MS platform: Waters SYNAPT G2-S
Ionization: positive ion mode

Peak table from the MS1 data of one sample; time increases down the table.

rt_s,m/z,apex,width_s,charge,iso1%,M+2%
74,490.337,3.9e2,1,-,-,-
74,162.363,3.3e2,3,-,-,-
74,162.380,3.0e2,3,-,-,-
74,699.368,2.7e2,3,-,-,-
74,162.374,2.5e2,4,-,-,-
74,537.246,5.9e2,3,-,-,-
74,162.427,4.5e2,5,-,-,-
74,683.399,3.2e2,3,1,63,-
74,162.387,3.1e2,5,-,-,-
74,262.033,4.7e2,4,-,-,-
74,176.121,4.0e2,3,-,-,-
74,698.359,3.4e2,2,-,-,-
74,399.122,2.8e2,3,-,-,-
75,361.175,4.7e2,3,-,-,-
75,828.544,2.9e2,3,1,67,-
76,103.087,4.4e2,4,-,-,-
76,162.470,3.6e2,4,-,-,-
76,537.240,3.3e2,2,-,-,-
76,324.222,5.6e2,3,-,-,-
76,136.924,3.3e2,1,-,-,-
76,162.307,3.3e2,3,-,-,-
76,162.454,2.7e2,3,-,-,-
76,162.492,2.5e2,3,-,-,-
76,162.351,2.3e2,6,-,-,-
76,165.114,3.2e2,3,-,-,-
76,191.936,3.0e2,2,-,-,-
77,301.075,3.0e2,2,-,-,-
77,214.914,2.3e2,1,-,-,-
77,162.414,2.3e2,2,-,-,-
78,134.935,2.4e2,1,-,-,-
79,133.921,3.4e2,2,-,-,-
79,161.089,2.9e2,1,-,-,-
79,176.121,2.8e2,2,-,-,-
79,192.154,2.7e2,2,-,-,-
79,236.830,2.4e2,2,-,-,-
79,214.913,3.7e2,2,-,-,-
80,133.919,5.0e2,4,-,-,-
80,90.896,2.9e2,5,-,-,-
80,84.952,5.6e2,4,-,-,-
80,127.972,2.7e2,1,-,-,-
81,183.107,2.9e2,2,-,-,-
81,200.140,2.6e2,2,-,-,-
81,102.005,2.3e2,2,-,-,-
81,104.001,2.5e2,2,-,-,-
82,125.013,2.4e2,1,-,-,-
82,201.881,2.3e2,2,-,-,-
82,184.088,3.3e2,7,-,-,-
82,100.949,2.4e2,1,-,-,-
83,191.934,4.6e2,1,-,-,-
83,85.021,4.4e2,2,-,-,-
83,192.934,2.3e2,6,-,-,-
84,301.074,4.2e2,6,-,-,-
85,161.005,2.8e2,2,-,-,-
85,114.952,2.5e2,4,-,-,-
85,295.086,3.7e2,4,-,-,-
85,171.143,3.6e2,5,-,-,-
85,413.268,2.5e2,3,-,-,-
87,111.961,2.9e2,4,-,-,-
87,122.052,2.6e2,4,-,-,-
87,139.980,3.0e2,6,-,-,-
87,141.975,2.8e2,3,-,-,-
88,84.952,4.6e2,5,-,-,-
88,191.137,4.9e2,3,-,-,-
89,293.107,3.4e2,1,-,-,-
89,104.000,3.6e2,1,-,-,-
89,246.858,2.4e2,6,-,-,-
89,191.934,3.2e2,3,-,-,-
90,137.979,3.6e2,2,-,-,-
90,171.142,4.7e2,2,-,-,-
91,192.153,3.5e2,1,-,-,-
91,102.083,3.6e2,1,-,-,-
91,151.916,3.0e2,1,-,-,-
92,197.122,3.1e2,1,-,-,-
92,137.957,2.4e2,1,-,-,-
93,193.924,3.9e2,2,-,-,-
93,302.078,2.9e2,1,-,-,-
93,156.035,2.5e2,1,-,-,-
93,246.859,3.2e2,3,-,-,-
93,214.912,4.1e2,4,-,-,-
93,200.140,2.5e2,2,-,-,-
93,161.090,3.1e2,1,-,-,-
94,126.979,2.8e2,4,-,-,-
94,166.952,2.8e2,1,-,-,-
95,183.108,2.4e2,3,-,-,-
96,194.111,2.3e2,4,-,-,-
96,230.885,4.0e2,2,-,-,-
96,209.922,2.4e2,2,-,-,-
97,281.097,2.6e2,1,-,-,-
97,140.959,2.5e2,1,-,-,-
97,104.001,3.6e2,3,-,-,-
97,246.858,2.5e2,5,-,-,-
98,114.956,2.6e2,2,-,-,-
98,284.235,3.7e2,1,-,-,-
98,219.052,2.7e2,1,-,-,-
98,118.078,2.6e2,1,-,-,-
98,137.981,2.6e2,3,-,-,-
98,191.938,2.5e2,3,-,-,-
99,60.073,2.8e2,2,-,-,-
99,301.073,5.5e2,2,-,-,-
99,230.885,4.1e2,4,-,-,-
